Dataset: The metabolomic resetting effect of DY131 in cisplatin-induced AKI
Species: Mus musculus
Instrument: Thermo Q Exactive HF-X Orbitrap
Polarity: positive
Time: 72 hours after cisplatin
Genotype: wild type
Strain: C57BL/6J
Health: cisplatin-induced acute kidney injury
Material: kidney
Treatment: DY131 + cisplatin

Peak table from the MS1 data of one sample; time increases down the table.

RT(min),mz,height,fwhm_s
10.29,183.1,9.6e3,22
10.29,250.2,9.0e3,10
10.29,218.1,5.7e3,10
10.30,329.2,6.3e3,5
10.30,230.2,5.8e3,26
10.30,75.1,5.2e3,5
10.32,187.1,3.9e4,30
10.32,304.2,4.9e3,6
10.33,196.2,1.2e4,120
10.33,327.2,5.8e3,7
10.35,256.3,9.0e4,11
10.37,324.1,8.8e3,42
10.38,265.1,2.8e4,5
10.38,250.2,1.1e4,20
10.38,103.1,9.9e3,17
10.38,336.2,5.4e3,13
10.40,279.2,9.3e3,51
10.42,310.2,3.4e4,15
10.42,199.2,3.4e4,72
10.42,238.2,1.8e4,7
10.42,269.1,8.1e3,13
10.45,82.1,5.8e3,10
10.45,203.0,4.7e3,22
10.47,212.2,4.3e4,14
10.47,346.9,8.5e3,39
10.49,211.2,1.2e4,10
10.50,265.1,2.8e4,16
10.50,182.1,2.1e4,9
10.52,208.2,1.8e5,22
10.52,247.1,1.8e4,20
10.52,538.2,6.9e3,16
10.54,165.1,1.6e4,5
10.54,902.8,1.3e4,6
10.54,898.8,5.9e3,19
10.55,173.1,1.5e4,8
10.55,197.1,1.1e4,18
10.57,304.2,5.0e3,20
10.59,298.1,6.0e3,17
10.59,433.3,5.6e3,23
10.60,140.1,6.9e4,34
10.60,145.1,6.8e3,34
10.60,221.1,6.5e3,23
10.60,907.8,5.3e3,15
10.62,806.6,2.1e5,4
10.62,792.6,2.0e5,9
10.62,758.6,1.3e5,5
10.62,782.6,1.2e5,11
10.62,496.3,6.1e4,11
10.62,256.3,6.0e4,5
10.62,524.4,5.8e4,10
10.62,784.6,5.5e4,11
10.62,818.6,4.4e4,10
10.62,810.6,3.8e4,10
10.62,786.6,3.1e4,13
10.62,243.1,2.0e4,43
10.62,768.6,1.9e4,9
10.62,832.6,1.8e4,10
10.62,830.6,1.8e4,9
10.62,703.6,1.7e4,7
10.62,835.6,1.7e4,9
10.62,816.6,1.4e4,7
10.62,482.4,1.1e4,12
10.62,884.5,7.9e3,9
10.62,297.2,5.2e3,27
10.64,179.1,1.0e4,11
10.64,324.1,9.4e3,50
10.64,253.2,8.1e3,16
10.64,244.9,6.8e3,22
10.65,187.1,3.9e4,13
10.65,161.1,9.9e3,12
10.65,235.2,5.7e3,29
10.67,903.8,1.6e4,29
10.67,900.8,1.0e4,18
10.67,337.3,4.8e3,13
10.67,612.2,4.5e3,11
10.68,151.1,1.6e4,6
10.70,806.6,9.8e4,6
10.70,140.1,8.8e4,7
10.70,307.0,6.4e3,18
10.70,923.7,5.9e3,22
10.72,137.0,7.3e4,11
10.72,113.1,3.8e4,14
10.72,834.6,1.6e4,12
10.72,794.6,1.5e4,5
10.72,211.2,9.6e3,17
10.72,334.1,6.9e3,11
10.72,201.1,4.3e3,26
10.74,182.1,2.3e4,15
10.75,216.1,5.5e3,19
10.75,241.1,5.4e3,10
10.75,82.1,4.7e3,14
10.77,265.1,2.4e4,15
10.77,902.8,2.4e4,25
10.80,103.1,9.0e3,5
10.80,363.0,4.8e3,12
10.82,140.1,9.6e4,5
10.82,137.0,6.9e4,6
10.82,199.2,3.6e4,21
10.82,876.8,9.5e3,26
10.82,197.1,9.5e3,17
10.82,904.8,7.1e3,32
10.82,433.3,4.5e3,11
10.85,194.2,9.1e4,6
10.85,198.0,7.6e3,33
10.87,253.2,5.1e3,9
10.88,236.1,2.5e4,16
10.88,186.1,8.3e3,11
10.88,72.1,5.1e3,31
10.90,877.8,7.0e3,24
10.93,194.2,1.1e5,5
10.93,97.1,9.1e4,23
10.93,302.1,1.0e4,30
10.95,208.2,2.0e5,10
10.95,161.1,1.1e4,23
10.95,269.1,7.5e3,17
10.95,219.0,4.4e3,4
10.97,80.0,3.6e4,79
10.97,265.1,2.1e4,15
10.97,257.3,1.2e4,8
10.97,198.1,1.0e4,13
10.97,186.1,8.9e3,8
10.97,240.1,7.4e3,17
10.97,254.1,6.0e3,15
10.97,298.3,5.8e3,13
10.97,363.2,4.4e3,9
10.98,224.2,2.0e4,9
10.98,241.0,7.2e3,16
10.98,323.2,5.7e3,24
11.00,104.1,2.8e5,58
11.00,381.1,5.5e3,9
11.00,248.1,5.2e3,19
11.00,785.6,4.6e3,7
11.00,612.2,4.6e3,13
11.01,170.1,3.5e4,12
11.01,160.9,1.7e4,15
11.01,251.0,1.4e4,46
11.01,296.2,4.6e3,22
11.03,197.1,1.2e4,28
11.03,347.0,6.7e3,4
11.03,304.1,6.2e3,13
11.05,167.1,6.1e4,10
11.05,256.3,6.0e4,16
11.05,269.1,1.4e4,8
11.05,338.1,7.6e3,22
11.05,611.2,7.5e3,46
11.05,279.2,7.3e3,17
11.05,329.2,6.6e3,7
11.05,309.9,5.5e3,13
11.06,153.1,6.8e4,33
11.06,538.2,8.6e3,15
11.06,420.3,6.4e3,28
11.08,208.2,2.0e5,15
11.08,241.0,1.0e4,25
11.08,203.0,5.9e3,30
11.08,309.2,5.4e3,10
11.09,187.1,5.4e4,35
11.09,231.0,1.3e4,51
11.09,251.2,7.5e3,29
11.11,194.2,1.3e5,24
11.11,496.3,1.3e4,30
11.11,223.0,7.3e3,24
11.13,97.1,1.1e5,11
11.13,258.1,4.5e4,27
11.13,166.1,2.9e4,12
11.13,338.1,1.3e4,6
11.13,248.1,1.0e4,7
11.13,766.5,8.2e3,13
11.13,352.3,7.3e3,13
11.14,142.1,7.7e4,17
11.14,182.1,3.9e4,34
11.14,196.1,8.5e3,35
11.16,224.2,2.2e4,9
11.16,211.2,1.2e4,47
11.16,439.2,6.3e3,9
11.19,164.1,1.2e4,26
11.19,432.2,1.1e4,17
11.19,810.6,7.3e3,8
11.20,95.1,5.1e4,18
11.20,198.2,1.5e4,22
11.22,177.1,2.3e4,19
11.22,150.1,1.2e4,28
11.22,235.2,7.4e3,23
11.24,85.1,2.7e4,16
11.24,160.1,9.8e3,55
11.24,344.1,6.0e3,17
11.25,83.1,2.0e5,45
11.25,213.2,1.9e4,20
11.25,202.9,1.0e4,9
11.25,329.2,6.8e3,10
11.25,685.2,6.6e3,53
11.27,104.1,2.7e5,16
11.27,142.1,8.8e4,11
11.27,124.1,7.2e4,33
11.27,113.1,5.1e4,30
11.27,236.1,3.1e4,22
11.27,290.1,1.6e4,28
11.27,768.5,9.8e3,36
11.27,82.1,9.2e3,11
11.27,298.2,7.0e3,45
11.28,291.1,9.1e3,34
11.28,740.5,5.2e3,9
11.31,95.1,4.8e4,10
11.31,241.1,1.5e4,14
11.31,229.1,1.0e4,30
11.31,786.6,9.4e3,16
11.33,83.1,1.9e5,21
11.33,91.1,1.9e4,42
11.33,784.6,1.0e4,24
11.33,810.6,9.2e3,10
11.35,169.1,2.2e5,24
11.35,758.6,2.3e4,39
11.35,760.6,1.4e4,32
11.35,294.2,1.3e4,12
11.35,161.1,1.1e4,17
11.35,223.1,8.5e3,43
11.36,208.2,2.1e5,26
11.36,141.1,3.7e4,32
11.36,150.1,1.4e4,20
11.36,272.1,6.8e3,14
11.38,610.2,1.6e4,29
11.38,200.1,1.4e4,8
11.38,808.6,9.7e3,19
11.38,75.1,6.4e3,23
11.39,226.2,1.3e5,11
11.39,198.2,1.1e4,6
11.39,302.1,8.0e3,13
11.39,72.1,7.8e3,15
11.39,260.2,7.7e3,9
11.41,265.1,1.2e4,9
11.41,766.5,9.0e3,22
11.41,685.2,7.0e3,8
11.43,137.0,2.3e5,32
11.43,256.3,7.8e4,27
11.43,113.1,5.3e4,9
11.43,164.1,1.3e4,26
11.43,322.1,1.3e4,35
11.43,734.6,9.8e3,22
11.43,352.3,7.7e3,9
11.43,192.1,7.3e3,36
11.44,142.1,8.4e4,6
11.44,346.1,3.2e4,51
11.44,229.2,9.6e3,16
11.44,217.1,6.2e3,7
11.44,250.2,6.1e3,12
11.46,179.1,2.2e4,37
11.46,200.1,1.3e4,7
11.46,184.2,1.3e4,9
11.46,307.2,7.1e3,13
11.47,137.0,2.3e5,11
11.47,74.1,8.2e4,24
11.47,124.1,7.8e4,12
11.47,432.2,1.0e4,24
11.47,329.2,7.9e3,8
11.47,221.1,7.2e3,9
11.47,201.1,6.4e3,12
11.49,278.1,8.3e3,7
11.50,182.1,3.4e4,8
11.50,236.1,2.5e4,10
11.50,296.2,6.9e3,13
11.54,257.3,1.4e4,42
11.54,433.3,6.9e3,15
11.55,95.1,4.8e4,12
11.55,200.1,1.3e4,9
11.55,265.1,1.2e4,13
11.55,381.2,8.6e3,13
11.55,347.1,4.6e3,9
11.57,85.1,2.8e4,6
11.58,113.1,5.3e4,9
11.58,213.2,2.0e4,28
11.62,182.1,2.9e4,7
11.62,265.1,8.8e3,15
11.65,238.2,2.4e4,83
11.65,352.3,8.0e3,13
11.65,329.2,7.9e3,6
11.65,365.1,5.1e3,16
11.66,137.0,2.1e5,5
11.66,256.3,8.3e4,17
11.66,223.1,8.4e3,17
11.68,187.1,5.4e4,33
11.68,95.1,4.6e4,6
11.68,113.1,4.5e4,5
11.68,236.1,2.4e4,8
11.68,200.1,1.4e4,8
11.68,150.1,1.1e4,6
11.68,432.2,8.3e3,21
11.68,251.1,8.1e3,19
11.68,759.6,7.9e3,10
11.68,76.0,6.2e3,8
11.69,148.0,1.0e4,12
11.69,161.1,9.2e3,10
11.69,304.1,7.3e3,32
11.69,307.1,7.2e3,9
11.69,216.1,6.3e3,12
11.71,182.1,3.0e4,6
11.71,85.1,2.9e4,9
11.71,81.0,1.1e4,80
11.71,223.1,6.8e3,7
11.73,354.3,7.4e3,10
11.73,686.2,7.2e3,8
11.74,257.3,1.7e4,12
11.74,164.1,8.5e3,8
11.74,235.2,7.1e3,12
11.76,75.1,7.1e3,10
11.76,175.1,5.9e3,8
11.76,189.1,5.3e3,7
11.77,150.1,1.1e4,8
11.79,288.3,1.8e5,6
11.79,284.2,8.6e3,13
11.81,74.1,1.2e5,20
11.82,85.1,3.1e4,7
11.85,187.1,5.5e4,5
11.87,223.1,9.0e3,9
11.88,208.2,1.9e5,9
11.88,352.3,7.6e3,5
11.90,218.1,6.3e3,6
11.95,238.2,1.9e4,6
